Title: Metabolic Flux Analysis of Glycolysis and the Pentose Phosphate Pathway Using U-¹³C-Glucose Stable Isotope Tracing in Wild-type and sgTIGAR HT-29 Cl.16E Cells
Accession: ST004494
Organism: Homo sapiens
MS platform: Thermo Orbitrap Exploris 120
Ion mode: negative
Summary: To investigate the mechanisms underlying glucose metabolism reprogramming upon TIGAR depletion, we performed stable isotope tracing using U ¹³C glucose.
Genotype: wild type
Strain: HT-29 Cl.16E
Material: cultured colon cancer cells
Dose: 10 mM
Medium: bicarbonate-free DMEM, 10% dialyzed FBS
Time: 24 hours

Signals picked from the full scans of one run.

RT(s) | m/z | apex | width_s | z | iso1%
159 | 275.0748 | 2.5e6 | 4 | - | -
160 | 251.0972 | 2.7e6 | 5 | 1 | 13
160 | 281.1078 | 2.6e6 | 5 | 1 | 12
160 | 130.0874 | 6.2e6 | 1 | - | -
160 | 141.0170 | 3.4e6 | 14 | - | -
161 | 152.0023 | 3.5e6 | 2 | 1 | 5
165 | 146.9660 | 2.9e6 | 7 | - | -
165 | 148.0438 | 5.2e6 | 4 | - | -
168 | 92.0344 | 2.7e7 | 1 | - | -
168 | 218.1034 | 5.0e6 | 1 | - | -
168 | 89.0244 | 1.0e7 | 1 | - | -
169 | 92.0344 | 1.2e8 | 1 | - | -
169 | 204.0481 | 2.5e6 | 2 | - | -
169 | 146.9660 | 2.2e6 | 4 | - | -
169 | 187.0419 | 3.9e6 | 2 | - | -
170 | 92.0344 | 1.8e8 | 1 | 1 | 0
170 | 89.0244 | 4.4e7 | 2 | - | -
170 | 91.0311 | 4.9e6 | 1 | - | -
170 | 189.0557 | 7.6e6 | 5 | 1 | 5
170 | 202.0788 | 2.7e6 | 4 | 1 | 21
171 | 218.1034 | 7.4e7 | 3 | 1 | 10
171 | 193.0620 | 4.6e7 | 5 | - | -
171 | 89.0244 | 3.9e7 | 1 | 1 | 6
171 | 190.0520 | 2.7e7 | 5 | 1 | 5
171 | 192.0657 | 1.2e7 | 5 | 1 | 2
171 | 88.0404 | 1.2e7 | 3 | 1 | 4
171 | 207.0582 | 5.3e6 | 5 | - | -
171 | 187.0419 | 3.9e6 | 2 | 1 | 12
171 | 319.1310 | 2.2e6 | 2 | 1 | 10
171 | 303.0810 | 4.8e6 | 2 | 1 | 11
171 | 333.1271 | 3.0e6 | 3 | 1 | 12
171 | 437.2140 | 2.5e6 | 2 | 1 | 26
171 | 92.0344 | 1.7e8 | 3 | - | -
171 | 130.0874 | 2.9e6 | 10 | - | -
171 | 204.0481 | 2.5e6 | 3 | - | -
172 | 89.0244 | 2.8e7 | 1 | - | -
173 | 91.0311 | 3.0e6 | 2 | - | -
173 | 92.0345 | 1.1e8 | 2 | - | -
173 | 146.9660 | 2.6e6 | 3 | - | -
175 | 92.0345 | 3.7e7 | 2 | - | -
175 | 89.0244 | 9.1e6 | 3 | - | -
177 | 92.0345 | 1.9e7 | 2 | - | -
178 | 89.0244 | 3.8e6 | 2 | - | -
179 | 89.0244 | 2.9e6 | 2 | - | -
180 | 141.0170 | 3.2e6 | 8 | - | -
181 | 92.0345 | 8.3e6 | 2 | - | -
182 | 141.0170 | 3.4e6 | 7 | - | -
182 | 146.9660 | 2.5e6 | 8 | - | -
182 | 92.0345 | 7.9e6 | 3 | - | -
183 | 116.0717 | 1.2e7 | 1 | 1 | 7
185 | 116.0717 | 4.7e7 | 3 | 1 | 5
185 | 198.0748 | 2.5e6 | 3 | 1 | 9
186 | 117.0751 | 2.4e6 | 2 | 1 | 3
187 | 92.0345 | 6.2e6 | 2 | - | -
187 | 146.9660 | 2.5e6 | 2 | - | -
188 | 92.0345 | 5.7e6 | 2 | - | -
188 | 116.0718 | 2.0e7 | 1 | - | -
190 | 92.0345 | 4.3e6 | 2 | - | -
191 | 116.0718 | 8.2e6 | 2 | - | -
191 | 146.9660 | 2.8e6 | 8 | - | -
191 | 91.0586 | 2.1e6 | 1 | - | -
192 | 116.0628 | 2.4e6 | 1 | - | -
193 | 119.0728 | 5.8e6 | 1 | - | -
194 | 114.0561 | 2.2e7 | 1 | - | -
194 | 119.0728 | 1.2e7 | 2 | - | -
195 | 116.0629 | 8.0e6 | 2 | - | -
195 | 118.0694 | 9.9e6 | 1 | 1 | 1
195 | 92.0345 | 5.0e6 | 4 | - | -
195 | 117.0661 | 4.9e6 | 2 | 1 | 3
196 | 119.0728 | 1.4e7 | 2 | 1 | 0
196 | 92.0345 | 4.6e6 | 2 | - | -
196 | 116.0628 | 9.7e6 | 2 | - | -
196 | 117.0661 | 5.0e6 | 2 | - | -
196 | 119.0729 | 1.4e7 | 2 | 1 | 0
196 | 118.0695 | 1.1e7 | 2 | 1 | 1
197 | 114.0561 | 2.9e7 | 4 | 1 | 8
200 | 146.9660 | 4.2e6 | 3 | - | -
201 | 116.0717 | 3.1e6 | 2 | - | -
201 | 262.0697 | 2.2e6 | 5 | 1 | 11
201 | 202.0485 | 2.1e6 | 2 | 1 | 12
201 | 180.0666 | 8.3e7 | 3 | 1 | 9
201 | 265.0442 | 2.6e7 | 3 | 1 | 11
201 | 383.1224 | 2.1e7 | 3 | 1 | 20
201 | 163.0401 | 5.4e6 | 3 | 1 | 11
201 | 405.1043 | 4.0e6 | 4 | 1 | 20
201 | 399.0963 | 3.5e6 | 3 | 1 | 22
201 | 146.9660 | 4.4e6 | 4 | - | -
202 | 146.0459 | 4.3e6 | 1 | 1 | 6
202 | 231.0235 | 3.1e6 | 3 | 1 | 7
202 | 102.0197 | 2.5e6 | 2 | 1 | 4
202 | 116.0717 | 2.5e6 | 1 | - | -
205 | 141.0170 | 3.4e6 | 6 | - | -
206 | 92.9280 | 2.5e6 | 1 | - | -
207 | 221.0529 | 2.2e7 | 1 | - | -
207 | 223.0499 | 7.5e6 | 1 | - | -
207 | 197.8079 | 2.8e6 | 1 | - | -
207 | 134.8948 | 1.4e7 | 1 | - | -
207 | 92.0345 | 4.1e6 | 3 | - | -
207 | 195.8108 | 2.3e6 | 1 | - | -
207 | 136.8917 | 5.0e6 | 2 | - | -
207 | 221.0529 | 7.4e7 | 2 | 1 | 0
207 | 134.8947 | 1.6e7 | 1 | - | -
207 | 215.0328 | 1.4e7 | 2 | 1 | 7
207 | 379.1455 | 1.2e7 | 2 | 1 | 1
207 | 163.8403 | 8.5e6 | 1 | - | -
207 | 165.8374 | 8.1e6 | 1 | - | -
207 | 162.8424 | 6.3e6 | 1 | - | -
207 | 92.9280 | 6.2e6 | 1 | - | -
207 | 373.1254 | 4.7e6 | 2 | 1 | 7
207 | 164.8395 | 4.5e6 | 1 | - | -
207 | 94.9251 | 4.3e6 | 1 | - | -
207 | 220.0496 | 3.5e6 | 2 | - | -
207 | 162.8391 | 3.1e6 | 2 | - | -
207 | 160.8421 | 2.9e6 | 1 | - | -
207 | 378.1492 | 2.7e6 | 2 | - | -
207 | 167.8344 | 2.4e6 | 1 | 1 | 18
207 | 166.8349 | 2.1e6 | 1 | - | -
208 | 289.0499 | 3.5e6 | 1 | - | -
208 | 325.0266 | 2.5e6 | 1 | 1 | 12
208 | 128.0353 | 1.8e7 | 1 | - | -
208 | 128.8921 | 2.3e6 | 6 | - | -
208 | 92.0345 | 6.3e6 | 2 | - | -
210 | 129.0387 | 6.5e6 | 1 | - | -
211 | 92.0345 | 5.4e6 | 2 | - | -
211 | 128.0353 | 1.6e8 | 3 | 1 | 6
211 | 218.1034 | 3.1e6 | 10 | 1 | 11
212 | 128.0353 | 1.2e8 | 2 | 1 | 5
213 | 89.0244 | 2.3e6 | 1 | - | -
214 | 136.8919 | 2.6e6 | 2 | - | -
215 | 148.0526 | 9.1e6 | 3 | - | -
215 | 92.0345 | 7.2e6 | 4 | - | -
215 | 118.0421 | 5.1e6 | 2 | 1 | 5
215 | 149.0560 | 4.1e6 | 2 | - | -
215 | 151.0627 | 3.8e6 | 1 | - | -
215 | 146.0459 | 3.3e6 | 3 | - | -
215 | 128.8922 | 2.8e6 | 4 | - | -
216 | 92.9280 | 5.8e6 | 4 | - | -
216 | 325.0266 | 3.3e6 | 5 | 1 | 13
216 | 289.0500 | 3.7e6 | 5 | - | -
216 | 130.8893 | 3.1e6 | 5 | 1 | 13
217 | 92.9280 | 7.1e6 | 2 | - | -
217 | 289.0696 | 4.4e6 | 3 | 1 | 10
217 | 300.0968 | 2.4e6 | 3 | - | -
217 | 155.9111 | 2.2e6 | 2 | - | -
217 | 162.8425 | 6.8e6 | 3 | - | -
217 | 298.0998 | 6.7e6 | 3 | - | -
217 | 94.9251 | 5.2e6 | 2 | - | -
217 | 82.9541 | 3.4e6 | 1 | - | -
217 | 160.8421 | 3.0e6 | 3 | - | -
217 | 162.8391 | 2.6e6 | 2 | - | -
217 | 165.8374 | 9.1e6 | 4 | - | -
217 | 163.8403 | 8.6e6 | 4 | - | -
217 | 92.0345 | 7.6e6 | 4 | - | -
217 | 164.8396 | 5.8e6 | 3 | - | -
217 | 167.8344 | 3.2e6 | 3 | - | -
217 | 166.8350 | 2.3e6 | 3 | 1 | 3
217 | 134.8947 | 1.8e7 | 2 | - | -
217 | 197.8079 | 2.1e6 | 3 | 1 | 10
218 | 82.9541 | 3.9e6 | 2 | - | -
218 | 148.0526 | 8.1e6 | 2 | - | -
218 | 136.8917 | 6.1e6 | 4 | - | -
218 | 118.0421 | 4.3e6 | 2 | - | -
218 | 74.0247 | 3.6e6 | 2 | - | -
218 | 146.0459 | 3.3e6 | 2 | - | -
218 | 135.8948 | 2.2e6 | 4 | 1 | 7
218 | 197.8079 | 3.1e6 | 3 | 1 | 7
219 | 134.8947 | 1.9e7 | 3 | - | -
219 | 94.9251 | 2.2e6 | 2 | - | -
219 | 195.8108 | 2.1e6 | 3 | 1 | 3
220 | 209.9490 | 3.2e6 | 2 | 1 | 12
220 | 182.9301 | 2.1e6 | 4 | - | -
221 | 92.0345 | 8.1e6 | 2 | - | -
222 | 372.1290 | 2.9e6 | 2 | 1 | 8
222 | 379.1455 | 2.8e7 | 2 | 1 | 1
222 | 373.1254 | 1.1e7 | 2 | 1 | 7
222 | 378.1491 | 6.8e6 | 2 | - | -
222 | 89.0244 | 4.5e6 | 2 | 1 | 5
222 | 378.1422 | 2.4e6 | 2 | - | -
222 | 156.9908 | 2.2e6 | 1 | - | -
222 | 123.0485 | 2.1e6 | 1 | - | -
222 | 74.0239 | 6.7e6 | 1 | - | -
222 | 185.0762 | 6.1e6 | 2 | - | -
222 | 395.1053 | 4.3e6 | 1 | 1 | 4
223 | 92.0345 | 1.7e7 | 2 | - | -
223 | 118.0412 | 5.4e6 | 2 | - | -
223 | 89.0244 | 4.9e6 | 3 | 1 | 5
223 | 105.0378 | 3.1e6 | 2 | - | -
223 | 123.0484 | 2.9e6 | 2 | - | -
223 | 74.0240 | 6.9e6 | 2 | - | -
223 | 118.0412 | 5.7e6 | 3 | - | -
223 | 89.0429 | 3.1e6 | 3 | - | -
224 | 141.0169 | 6.1e6 | 2 | - | -
224 | 74.0242 | 3.1e6 | 1 | - | -
225 | 156.9908 | 4.3e7 | 1 | - | -
225 | 158.9890 | 3.0e6 | 1 | - | -
225 | 141.0170 | 6.2e6 | 2 | - | -
225 | 92.0345 | 8.2e6 | 4 | - | -
225 | 158.9890 | 3.8e6 | 1 | - | -
226 | 132.9464 | 2.8e6 | 5 | - | -
226 | 141.0169 | 6.8e6 | 2 | - | -
